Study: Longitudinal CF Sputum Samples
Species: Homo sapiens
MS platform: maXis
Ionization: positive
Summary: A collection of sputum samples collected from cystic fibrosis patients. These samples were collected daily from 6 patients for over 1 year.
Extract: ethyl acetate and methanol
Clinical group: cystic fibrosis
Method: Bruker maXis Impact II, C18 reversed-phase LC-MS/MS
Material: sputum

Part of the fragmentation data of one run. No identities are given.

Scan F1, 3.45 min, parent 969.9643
203.1021, 100
204.1069, 15
116.0686, 14
643.3069, 13
101.0686, 12
828.3879, 12
829.3943, 10
326.1470, 8
216.1010, 8
229.1165, 8

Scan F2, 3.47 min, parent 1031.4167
455.1768, 100
699.2468, 90
360.1053, 78
584.2272, 53
245.0777, 50
234.1084, 42
340.1495, 33
798.3129, 27
681.2374, 25
700.2536, 23

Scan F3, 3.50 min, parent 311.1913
110.0680, 100
86.0926, 57
235.1192, 56
166.0604, 34
209.1024, 24
162.1017, 21
157.1325, 21
181.1066, 17
207.1233, 16
70.0603, 13

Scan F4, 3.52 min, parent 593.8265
229.1184, 100
84.0766, 91
129.0998, 81
84.0399, 69
118.0835, 54
86.0919, 47
183.1130, 45
483.3304, 45
101.0663, 43
242.1512, 36

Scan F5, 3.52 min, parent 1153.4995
1153.4977, 100
644.2880, 22
432.1411, 20
860.3617, 20
988.4243, 16
941.3527, 15
731.3201, 12
294.1459, 11
739.2891, 10
861.3612, 10

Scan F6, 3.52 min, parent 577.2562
120.0778, 100
185.1640, 94
203.1023, 82
86.0924, 68
129.1000, 67
166.0850, 63
84.0407, 46
231.1082, 45
102.0520, 44
277.1180, 42

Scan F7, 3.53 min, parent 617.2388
185.1644, 100
120.0789, 70
86.0929, 56
166.0853, 43
276.1332, 23
213.1603, 22
84.0406, 20
277.1187, 20
199.0703, 19
129.0630, 18

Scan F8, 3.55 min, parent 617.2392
185.1657, 100
86.0929, 71
120.0778, 56
166.0845, 40
540.0045, 39
277.1216, 31
286.1032, 25
213.1603, 25
171.0768, 25
231.1112, 24

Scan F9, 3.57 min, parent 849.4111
849.4134, 100
348.1667, 68
502.2532, 65
110.0678, 39
560.2492, 28
320.1747, 17
503.2574, 14
213.0882, 14
661.3028, 13
484.2388, 12

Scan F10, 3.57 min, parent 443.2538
229.1549, 100
70.0606, 49
187.1084, 39
86.0921, 35
129.1000, 34
215.1393, 30
226.1561, 26
187.1442, 21
110.0691, 19
84.0763, 11

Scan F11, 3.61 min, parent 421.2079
129.1003, 100
84.0767, 32
70.0600, 32
136.0736, 32
284.1245, 23
186.1223, 22
86.0918, 16
120.0757, 13
155.0802, 13
141.1013, 12

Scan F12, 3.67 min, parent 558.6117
200.1394, 100
228.1350, 57
200.1028, 49
243.1340, 36
299.1714, 25
188.0697, 24
86.0927, 23
242.1492, 20
110.0673, 19
201.1432, 18

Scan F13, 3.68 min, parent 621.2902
540.0060, 100
558.0228, 40
477.9922, 29
393.9737, 26
201.1241, 23
70.0628, 21
129.1001, 21
455.9947, 21
475.9959, 17
331.9525, 15

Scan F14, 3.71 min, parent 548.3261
86.0924, 100
199.1804, 74
244.1659, 66
325.1890, 44
231.0971, 33
203.1031, 23
358.2111, 23
183.1483, 23
302.1354, 22
211.1458, 21

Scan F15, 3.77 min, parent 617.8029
540.0055, 100
558.0210, 69
201.1221, 50
477.9908, 45
129.0987, 44
70.0605, 40
455.9887, 39
86.0916, 39
110.0684, 36
120.0760, 31

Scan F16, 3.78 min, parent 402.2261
173.1280, 100
254.1631, 49
86.0928, 45
237.1356, 25
185.1027, 23
70.0603, 18
203.1038, 17
373.2349, 16
259.1550, 15
113.0674, 11

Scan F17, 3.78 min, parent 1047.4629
1047.4629, 100
129.0984, 29
675.3151, 27
415.1664, 26
344.1240, 22
544.2062, 18
244.1293, 17
585.2534, 15
226.1159, 13
84.0782, 11

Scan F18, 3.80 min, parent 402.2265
173.1271, 100
254.1624, 49
86.0931, 45
185.1028, 32
70.0609, 28
237.1338, 28
203.1035, 27
195.1114, 16
373.2336, 14
259.1597, 14

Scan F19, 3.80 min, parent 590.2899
136.0742, 100
239.1131, 54
182.0796, 37
340.1618, 27
439.2296, 23
322.1543, 18
421.2218, 15
165.0536, 13
193.0981, 13
110.0687, 10

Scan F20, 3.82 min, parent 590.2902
136.0737, 100
239.1128, 61
182.0798, 35
322.1530, 32
340.1625, 32
439.2324, 22
193.0978, 18
165.0531, 17
86.0920, 15
173.1277, 13

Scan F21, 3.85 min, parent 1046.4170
699.2471, 100
455.1799, 86
360.1050, 68
245.0774, 59
584.2225, 38
342.0950, 33
340.1524, 27
700.2489, 25
249.1092, 23
681.2385, 22

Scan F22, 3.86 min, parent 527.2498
276.0435, 100
86.0924, 25
120.0796, 23
136.0747, 22
277.0443, 17
185.1309, 14
129.1014, 14
267.1179, 12
263.1350, 12
102.0527, 12

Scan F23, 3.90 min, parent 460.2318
130.0630, 100
84.0763, 96
159.0902, 92
129.0992, 56
118.0842, 29
86.0926, 26
187.1068, 26
88.0338, 21
198.0761, 17
173.0917, 16

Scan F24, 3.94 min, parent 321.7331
86.0924, 100
143.1162, 70
147.1104, 41
199.1801, 32
246.1808, 21
130.0842, 19
84.0765, 15
129.1016, 14
227.1742, 14
72.0782, 9

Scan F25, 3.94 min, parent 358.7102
173.1278, 100
86.0927, 44
254.1617, 36
185.1029, 33
237.1328, 22
116.0685, 18
70.0607, 17
195.1102, 16
259.1568, 15
128.1037, 15

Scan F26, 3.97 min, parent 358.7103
173.1276, 100
86.0919, 80
237.1366, 53
254.1628, 52
185.1044, 50
120.0785, 37
70.0613, 35
259.1568, 32
116.0668, 32
195.1105, 24

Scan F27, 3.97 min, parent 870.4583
398.1701, 100
628.3286, 91
497.2376, 57
287.1375, 40
629.3347, 35
270.1101, 28
213.0865, 24
739.3632, 23
640.2953, 21
469.2399, 20

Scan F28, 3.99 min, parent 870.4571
398.1676, 100
628.3319, 72
497.2379, 42
287.1348, 41
270.1129, 22
215.1398, 21
629.3351, 21
213.0865, 16
285.1580, 16
739.3659, 15

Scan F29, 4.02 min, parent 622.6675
540.0059, 100
477.9895, 41
455.9891, 36
86.0918, 28
558.0209, 26
231.0986, 26
201.1226, 25
346.1270, 24
393.9685, 23
328.1166, 22

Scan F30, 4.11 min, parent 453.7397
120.0780, 100
451.2335, 72
86.0928, 68
202.0827, 50
271.1758, 39
417.2471, 37
230.0765, 33
87.0516, 33
184.0712, 33
175.1179, 30

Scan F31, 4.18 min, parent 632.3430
272.1761, 100
159.0903, 29
255.1499, 25
273.1799, 19
315.1701, 13
227.1551, 12
200.1419, 11
187.0863, 11
170.0584, 8
231.0981, 7

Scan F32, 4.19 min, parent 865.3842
861.6366, 100
861.3863, 80
861.8856, 65
861.1357, 61
862.1359, 31
159.0902, 26
136.0737, 23
120.0785, 19
862.3853, 19
86.0926, 17

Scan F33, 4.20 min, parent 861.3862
861.3854, 100
159.0912, 29
136.0741, 25
86.0928, 19
120.0783, 19
70.0602, 10
130.0625, 9
112.0842, 8
856.8813, 7
854.3855, 6

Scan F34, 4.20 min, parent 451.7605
173.1276, 100
254.1618, 44
86.0924, 28
237.1352, 22
185.1018, 18
401.2316, 13
373.2369, 12
302.1724, 12
174.1303, 11
384.2039, 10

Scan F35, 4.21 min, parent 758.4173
187.1073, 100
288.1560, 17
173.0907, 14
86.0917, 14
357.1424, 10
188.1110, 9
201.0877, 7
72.0763, 7
589.2807, 5
70.0603, 5

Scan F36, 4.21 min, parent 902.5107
902.5089, 100
803.4449, 9
237.1372, 7
384.2084, 6
454.2758, 6
302.1717, 6
86.0917, 4
573.3552, 4
356.2102, 3
471.2652, 3

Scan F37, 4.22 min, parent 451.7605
173.1273, 100
254.1618, 50
86.0921, 41
237.1350, 29
185.1017, 23
70.0606, 20
302.1714, 16
373.2388, 15
401.2301, 14
128.1049, 11

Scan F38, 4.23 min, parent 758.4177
187.1065, 100
288.1546, 21
188.1089, 15
120.0780, 15
86.0917, 12
201.0889, 9
702.3906, 9
136.0750, 8
470.2254, 8
70.0615, 8

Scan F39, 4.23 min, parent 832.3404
229.1553, 100
136.0725, 16
230.1573, 16
454.1935, 11
541.2311, 10
388.1011, 10
413.1919, 8
656.2576, 8
244.0907, 7
698.2640, 7

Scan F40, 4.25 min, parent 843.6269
843.6252, 100
159.0906, 39
120.0778, 36
86.0923, 26
136.0733, 24
130.0626, 13
141.1003, 12
70.0608, 11
112.0836, 8
132.0791, 6

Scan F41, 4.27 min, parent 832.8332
229.1547, 100
455.1803, 12
230.1568, 11
86.0914, 10
442.1581, 9
541.2263, 8
245.0783, 7
699.2484, 7
340.1530, 6
360.1040, 6

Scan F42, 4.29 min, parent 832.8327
229.1555, 100
230.1581, 14
455.1810, 11
86.0916, 9
70.0600, 9
360.1045, 9
340.1519, 8
442.1579, 6
541.2229, 6
312.1560, 5

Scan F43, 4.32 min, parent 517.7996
120.0783, 100
173.1274, 92
129.0991, 62
201.1241, 56
201.0871, 54
102.0517, 38
84.0767, 33
86.0917, 31
84.0404, 27
228.1708, 17

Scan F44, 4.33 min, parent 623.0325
540.0027, 100
623.0311, 70
558.0171, 34
477.9893, 31
475.9907, 27
120.0775, 27
455.9853, 21
413.9793, 19
393.9673, 17
559.0204, 11

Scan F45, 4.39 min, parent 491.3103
86.0929, 100
468.3685, 75
225.1709, 73
383.2787, 47
102.0519, 38
253.1672, 36
70.0607, 32
284.1255, 30
366.2520, 29
355.2852, 26

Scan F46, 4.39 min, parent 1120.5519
628.3309, 100
380.1467, 34
629.3344, 31
398.1676, 30
497.2345, 27
1120.5551, 24
251.1026, 15
741.4178, 14
890.3905, 13
989.4509, 11

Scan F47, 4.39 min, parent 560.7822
223.1081, 100
251.1031, 47
398.1689, 37
380.1482, 35
287.1367, 30
86.0928, 22
213.0874, 21
136.0728, 18
270.1096, 16
224.1139, 15

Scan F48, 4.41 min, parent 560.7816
223.1082, 100
251.1034, 35
380.1468, 30
136.0728, 28
287.1357, 28
398.1671, 27
86.0921, 21
213.0871, 19
224.1099, 17
270.1111, 17

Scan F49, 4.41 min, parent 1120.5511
628.3327, 100
398.1681, 37
380.1459, 32
497.2353, 31
629.3331, 29
1120.5443, 29
890.3896, 18
989.4614, 17
741.4153, 14
251.1032, 13

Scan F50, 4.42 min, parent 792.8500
229.1542, 100
455.1830, 17
230.1577, 16
360.1066, 16
342.0981, 13
460.1740, 12
584.2177, 12
86.0916, 11
70.0614, 11
216.0968, 10

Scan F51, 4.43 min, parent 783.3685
369.1426, 100
183.1496, 53
415.2348, 44
211.1447, 34
466.1954, 27
318.1830, 19
101.0669, 16
241.0823, 16
370.1445, 15
416.2378, 13

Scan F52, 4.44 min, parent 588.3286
231.0988, 100
203.1015, 38
120.0776, 32
344.1843, 25
86.0930, 18
233.1634, 13
232.1020, 12
110.0658, 12
136.0735, 10
199.1789, 9

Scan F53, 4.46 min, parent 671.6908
263.1396, 100
70.0606, 50
573.7930, 48
664.8633, 34
212.1380, 23
226.1211, 22
665.3645, 18
323.1747, 17
252.1356, 17
101.0677, 16

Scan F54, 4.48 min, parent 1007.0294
1007.0289, 100
585.3049, 55
263.1407, 29
323.1716, 26
586.3076, 23
488.2498, 13
226.1179, 13
101.0680, 12
701.3946, 11
664.8649, 11

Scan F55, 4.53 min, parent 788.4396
302.1355, 100
415.2210, 35
173.0897, 34
243.1352, 22
215.1371, 14
145.0981, 14
303.1424, 13
387.2288, 12
528.3136, 12
86.0935, 12

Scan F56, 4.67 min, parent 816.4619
272.1766, 100
315.1671, 44
300.1725, 43
297.1568, 41
159.0892, 35
287.1729, 30
501.2467, 30
586.3337, 26
400.2613, 24
614.3307, 22

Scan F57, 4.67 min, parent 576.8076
120.0782, 100
219.1492, 60
159.0903, 29
230.0784, 24
564.3147, 21
86.0933, 15
343.1648, 15
451.2387, 14
84.0770, 13
121.0806, 12

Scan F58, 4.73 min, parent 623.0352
540.0087, 100
623.0318, 69
477.9912, 29
475.9940, 25
455.9897, 21
393.9763, 18
558.0182, 17
415.9724, 12
541.0082, 12
413.9787, 11

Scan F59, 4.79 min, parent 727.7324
187.1440, 100
86.0923, 30
120.0782, 30
215.1395, 23
136.0743, 20
230.0784, 17
349.1498, 16
377.1466, 14
101.0673, 12
188.1465, 11

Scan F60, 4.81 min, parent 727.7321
187.1436, 100
86.0920, 34
120.0784, 30
230.0774, 21
136.0737, 19
377.1474, 17
349.1540, 14
215.1373, 13
188.1450, 9
389.2199, 9
